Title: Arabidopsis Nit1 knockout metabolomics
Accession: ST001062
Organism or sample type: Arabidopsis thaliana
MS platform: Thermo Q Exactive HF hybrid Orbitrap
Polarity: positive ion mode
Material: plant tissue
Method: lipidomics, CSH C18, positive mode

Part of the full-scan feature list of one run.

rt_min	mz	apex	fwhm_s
6.70	667.546	7.8e5	4
6.70	203.180	4.7e5	5
6.70	129.102	4.6e5	60
6.70	580.546	1.2e6	5
6.70	367.268	4.5e5	29
6.71	679.619	4.5e6	4
6.71	892.686	2.9e6	4
6.71	697.629	1.6e6	4
6.71	732.666	1.4e6	4
6.71	708.651	8.0e5	4
6.71	543.493	6.2e5	4
6.71	481.518	5.3e5	3
6.72	812.619	2.1e6	3
6.72	236.168	1.9e6	60
6.72	816.648	7.1e5	4
6.72	247.167	6.0e5	61
6.72	862.617	4.9e5	3
6.72	903.564	4.6e5	4
6.73	576.536	3.1e6	3
6.73	868.677	2.8e6	8
6.73	419.352	1.7e6	3
6.73	366.264	1.7e6	60
6.73	531.477	1.4e6	3
6.73	698.631	1.4e6	6
6.73	695.614	1.3e6	4
6.73	730.651	1.1e6	4
6.73	156.113	1.0e6	36
6.73	692.598	8.4e5	3
6.73	281.165	8.0e5	61
6.73	570.439	7.4e5	4
6.73	137.123	7.3e5	3
6.73	165.128	6.2e5	4
6.73	575.516	5.7e5	3
6.73	492.442	5.5e5	2
6.73	553.460	4.9e5	3
6.73	137.127	4.6e5	4
6.73	786.602	4.5e5	4
6.74	886.693	1.0e6	4
6.76	664.603	4.6e5	4
6.77	907.596	2.1e6	4
6.78	586.541	1.7e6	4
6.78	891.541	6.1e5	4
6.78	551.504	1.1e6	3
6.78	194.121	4.5e5	18
6.79	591.497	2.0e6	3
6.79	436.343	6.1e5	23
6.79	751.552	5.6e5	3
6.80	478.390	1.0e6	34
6.80	191.071	5.5e5	5
6.80	325.221	4.9e5	28
6.80	188.055	6.4e5	45
6.80	787.681	5.6e5	4
6.80	752.643	5.0e5	5
6.83	751.639	9.7e5	5
6.83	786.676	9.3e5	5
6.83	791.632	6.8e5	5
6.83	829.656	4.6e5	3
6.83	753.617	6.8e5	4
6.83	869.682	5.6e5	10
6.85	617.512	2.4e6	4
6.85	553.441	4.5e6	6
6.85	612.557	3.5e6	4
6.85	894.620	2.0e6	6
6.85	748.661	1.6e6	4
6.85	693.565	1.2e6	4
6.85	552.433	8.0e5	5
6.85	750.627	6.7e5	4
6.85	767.633	4.4e5	3
6.86	842.665	2.9e6	4
6.86	784.661	1.4e6	4
6.86	916.603	8.2e5	6
6.86	796.610	7.8e5	3
6.86	688.609	6.4e5	5
6.86	789.616	6.4e5	5
6.87	191.107	1.5e6	3
6.87	1023.701	7.7e5	4
6.87	695.614	7.5e5	4
6.87	209.081	7.5e5	26
6.87	923.293	6.7e5	2
6.87	922.292	6.6e5	3
6.89	214.106	5.3e5	13
6.90	732.667	3.9e6	4
6.90	638.609	3.4e6	4
6.90	664.625	2.7e6	4
6.90	324.217	2.4e6	59
6.90	737.622	2.3e6	4
6.90	424.794	1.8e6	6
6.90	660.591	1.6e6	4
6.90	679.619	1.6e6	4
6.90	714.656	1.5e6	4
6.90	686.607	1.4e6	4
6.90	617.603	1.4e6	3
6.90	206.090	1.0e6	61
6.90	848.581	9.0e5	5
6.90	760.699	6.4e5	3
6.90	769.487	5.5e5	13
6.90	876.695	5.0e5	4
6.90	808.549	4.5e5	8
6.91	675.607	5.2e5	3
6.92	857.628	1.1e6	4
6.92	852.674	1.0e6	4
6.93	682.636	7.2e5	4
6.94	850.675	2.0e6	4
6.94	828.694	1.3e6	4
6.94	656.620	8.8e5	3
6.94	812.618	7.3e5	3
6.94	678.603	5.9e5	3
6.94	704.617	4.7e5	4
6.95	869.559	1.7e6	7
6.95	668.620	6.6e5	4
6.95	805.612	5.6e5	3
6.96	901.549	1.9e6	5
6.96	887.569	1.4e6	4
6.97	413.267	1.5e6	27
6.97	411.786	7.6e5	3
6.97	144.175	4.9e5	50
6.99	643.528	4.6e6	4
6.99	695.614	5.6e5	4
7.00	721.612	5.1e5	3
7.01	302.145	1.1e6	18
7.03	848.617	1.5e6	4
7.03	648.536	9.7e5	4
7.03	870.599	5.7e5	3
7.04	392.288	2.2e6	61
7.04	821.680	1.7e6	7
7.04	156.113	9.8e5	24
7.04	906.702	7.0e5	4
7.04	765.618	6.4e5	3
7.04	628.552	5.2e5	5
7.04	494.530	4.6e5	4
7.04	1007.717	4.6e5	3
7.04	816.724	4.7e6	5
7.04	882.644	6.5e5	3
7.06	822.600	3.7e6	4
7.06	880.686	2.3e6	4
7.06	858.704	1.8e6	4
7.06	868.681	1.8e6	4
7.06	844.581	1.1e6	5
7.06	806.535	7.5e5	5
7.06	887.569	6.9e5	4
7.07	1049.713	8.6e5	4
7.09	141.001	3.3e6	2
7.09	737.622	6.6e5	4
7.10	679.619	1.1e6	4
7.10	144.175	4.6e5	10
7.10	805.602	5.4e5	5
7.12	789.616	2.4e6	4
7.12	131.163	1.5e6	3
7.12	746.610	1.3e6	4
7.12	750.627	8.6e5	4
7.12	798.641	4.2e6	6
7.12	803.596	2.4e6	6
7.12	236.074	1.0e6	100
7.13	434.825	5.2e5	5
7.14	828.761	8.5e5	5
7.14	214.106	4.8e5	10
7.15	765.692	4.2e6	4
7.15	800.729	3.8e6	5
7.15	800.652	5.8e5	4
7.17	697.629	8.5e5	5
7.17	350.255	7.0e5	63
7.18	163.133	1.9e6	41
7.18	279.153	7.1e5	7
7.18	1057.733	4.5e5	3
7.18	845.628	1.5e6	3
7.19	470.436	1.9e6	4
7.19	688.623	5.5e5	4
7.19	818.227	4.9e5	3
7.19	1052.778	4.9e5	4
7.19	819.226	4.5e5	3
7.21	840.673	3.1e6	4
7.21	666.640	1.9e6	3
7.21	640.624	1.8e6	3
7.21	425.802	1.3e6	5
7.21	448.841	1.2e6	3
7.21	810.677	1.0e6	3
7.21	896.674	9.4e5	3
7.21	597.467	6.1e5	3
7.21	764.636	5.6e5	4
7.21	886.653	5.3e5	2
7.21	705.620	5.2e5	2
7.21	709.654	4.8e5	3
7.21	678.641	4.8e5	3
7.21	529.404	4.4e5	3
7.22	765.617	2.8e6	3
7.22	852.672	1.0e6	2
7.22	652.625	5.8e5	3
7.23	160.076	7.4e5	2
7.23	214.101	1.2e6	12
7.23	690.508	6.3e5	6
7.24	708.650	1.3e6	5
7.24	808.548	1.1e6	3
7.24	593.276	7.7e5	7
7.24	848.614	4.7e5	2
7.25	218.147	4.5e6	5
7.25	856.550	1.4e6	4
7.25	840.972	1.3e6	4
7.25	841.927	1.0e6	4
7.25	904.927	7.9e5	4
7.26	304.207	6.4e5	3
7.27	873.479	1.6e6	5
7.27	812.559	1.0e6	5
7.27	857.552	9.5e5	4
7.27	850.597	8.6e5	5
7.27	872.419	7.5e5	5
7.28	871.703	2.9e6	5
7.28	903.875	1.5e6	4
7.28	870.564	1.3e6	4
7.28	872.448	1.3e6	5
7.28	871.116	9.0e5	4
7.28	904.944	8.4e5	4
7.28	873.659	1.3e6	5
7.28	872.048	1.0e6	4
7.28	909.528	6.7e5	8
7.29	828.691	1.8e6	3
7.29	978.753	8.3e5	3
7.29	784.548	5.9e5	12
7.31	868.646	1.0e6	4
7.31	705.620	6.5e5	4
7.32	214.102	1.1e6	8
7.32	424.794	6.3e5	2
7.33	747.681	3.8e6	3
7.33	882.644	2.4e6	3
7.33	620.577	2.1e6	3
7.33	425.802	1.7e6	5
7.33	805.684	1.6e6	3
7.33	413.267	1.6e6	6
7.33	704.617	1.5e6	3
7.33	798.640	1.3e6	5
7.33	899.739	1.2e6	4
7.33	302.145	1.1e6	6
7.33	840.645	1.0e6	2
7.33	720.631	9.9e5	2
7.33	816.724	8.5e5	3
7.33	800.728	8.1e5	3
7.33	191.071	7.1e5	6
7.33	765.690	6.9e5	2
7.33	411.786	5.7e5	2
7.33	144.175	5.4e5	2
7.33	896.564	4.9e5	1
7.33	904.625	4.5e5	2
7.36	898.735	2.0e6	5
7.36	920.717	9.2e5	3
7.36	764.635	6.4e5	3
7.36	209.081	8.2e5	6
7.36	229.122	7.4e5	4
7.36	721.596	7.4e5	3
7.36	836.615	5.2e5	3
7.37	901.548	1.3e6	4
7.37	436.342	5.5e5	6
7.38	814.633	2.9e6	5
7.38	810.678	8.3e5	4
7.38	595.651	6.7e5	3
7.38	475.431	4.9e5	4
7.38	627.550	4.8e5	4
7.38	395.368	4.7e5	5
7.40	859.644	3.1e6	4
7.40	765.617	1.5e6	3
7.41	710.667	4.0e6	5
7.41	819.627	9.8e5	3
7.41	996.311	5.7e5	3
7.41	208.307	1.0e6	3
7.41	883.251	9.4e5	3
7.41	208.063	8.9e5	3
7.41	208.313	7.2e5	3
7.41	208.562	6.1e5	2
7.41	833.149	5.9e5	2
7.41	714.508	5.4e5	5
7.41	797.644	5.2e5	4
7.41	902.320	4.8e5	2
7.42	859.253	1.2e6	3
7.42	1072.768	6.6e5	2
7.43	397.383	3.2e6	3
7.43	218.140	3.1e6	4
7.43	217.896	3.0e6	4
7.43	808.549	2.0e6	5
7.43	218.147	1.8e6	4
7.43	208.057	1.3e6	3
7.43	860.252	1.1e6	3
7.43	341.306	9.7e5	4
7.43	208.556	8.9e5	3
7.43	593.276	6.4e5	5
7.43	413.802	6.2e5	3
7.43	688.492	4.7e5	5
7.43	642.605	4.7e5	4
7.43	597.546	1.1e6	4
7.43	313.274	9.9e5	4
7.43	189.164	5.8e5	3
7.43	259.242	5.5e5	4
7.43	840.965	5.0e5	2
7.44	463.431	5.4e5	2
7.45	191.180	4.6e5	6
7.45	630.598	4.4e6	4
7.45	217.195	6.2e5	4
7.46	162.149	8.9e5	4
7.46	341.320	7.7e5	4
7.46	674.610	6.5e5	3
7.46	162.153	6.3e5	4
7.46	896.565	5.9e5	4
7.46	657.582	5.1e5	3
7.46	162.400	4.6e5	4
7.47	747.681	1.4e6	4
7.47	716.641	1.2e6	5
7.47	409.383	1.1e6	4
7.47	1000.758	7.7e5	3
7.47	870.567	4.9e5	5
7.47	573.489	4.7e5	2
7.47	575.504	4.5e5	5
7.48	214.099	1.1e6	15
7.48	1026.775	8.8e5	3
7.49	721.597	1.4e6	5
7.49	816.724	4.8e5	4
7.49	425.802	4.4e5	4
7.49	870.696	1.8e6	4
7.49	789.615	7.4e5	4
7.49	798.713	6.3e5	4
7.49	763.676	5.9e5	4
7.50	141.001	3.9e6	15
7.52	788.604	1.2e6	5
7.52	1051.728	5.0e5	4
7.54	620.577	4.0e6	4
7.54	692.657	1.7e6	4
7.54	647.460	1.5e6	4
7.54	646.593	1.2e6	4
7.54	714.638	8.0e5	4
7.54	802.633	4.7e5	4
7.54	654.640	4.4e5	4
7.55	214.080	1.3e6	15
7.56	739.638	5.2e5	3
7.57	680.599	2.2e6	3
7.58	878.707	1.4e6	4
7.58	744.594	9.9e5	3
7.58	856.726	7.3e5	4
7.59	747.682	1.2e6	4
7.60	413.267	1.6e6	9
7.60	684.651	1.3e6	4
7.60	805.685	1.1e6	4
7.60	706.634	9.5e5	3
7.60	413.802	9.3e5	11
7.60	425.802	6.2e5	14
7.60	765.692	5.0e5	4
7.60	132.138	4.4e5	9
7.61	780.630	1.8e6	6
7.61	721.596	9.2e5	3
7.61	785.587	7.2e5	4
7.61	436.342	4.7e5	9
7.61	696.652	4.6e5	5
7.61	279.153	6.5e5	3
7.64	842.688	3.8e6	4
7.64	847.644	3.4e6	3
7.64	854.661	1.2e6	3
7.64	383.368	7.9e5	4
7.64	682.614	6.5e5	4
7.64	844.606	5.7e5	2
7.64	656.582	4.5e5	6
7.65	822.623	3.5e6	4
7.65	653.588	5.0e5	4
7.66	635.577	5.3e5	4
7.67	670.614	7.3e5	4
7.68	789.594	1.6e6	3
7.68	425.378	9.2e5	4
7.68	1000.759	6.6e5	3
7.68	1030.641	5.1e5	4
7.69	732.666	4.6e6	3
7.69	151.076	4.3e6	3
7.69	236.168	2.4e6	55
7.69	854.690	1.9e6	3
7.69	192.163	1.8e6	3
7.69	192.169	1.3e6	3
7.69	192.414	1.1e6	3
7.69	772.274	1.1e6	3
7.69	859.643	9.7e5	3
7.69	773.276	8.8e5	2
7.69	209.081	8.1e5	3
7.69	397.383	7.6e5	2
7.69	772.614	7.3e5	3
7.69	899.606	7.0e5	4
7.69	750.630	6.7e5	3
7.69	407.368	6.6e5	6
7.69	749.623	6.4e5	2
7.69	191.107	6.2e5	2
7.69	795.677	5.4e5	3
7.69	414.304	5.3e5	9
7.69	550.418	5.1e5	3
7.69	549.488	5.0e5	3
7.69	207.158	4.9e5	3
7.69	685.665	4.9e5	6
7.69	872.617	4.9e5	7
7.69	273.258	4.8e5	2
7.69	392.778	4.5e5	13
7.69	804.672	4.4e5	3
7.69	886.736	2.6e6	3
7.69	784.549	2.5e6	3
7.69	908.717	2.4e6	2
7.69	766.652	1.7e6	3
7.69	774.274	9.0e5	2
7.69	192.419	7.6e5	3
7.69	769.488	6.8e5	2
7.69	522.561	6.2e5	4
7.69	816.722	6.0e5	4
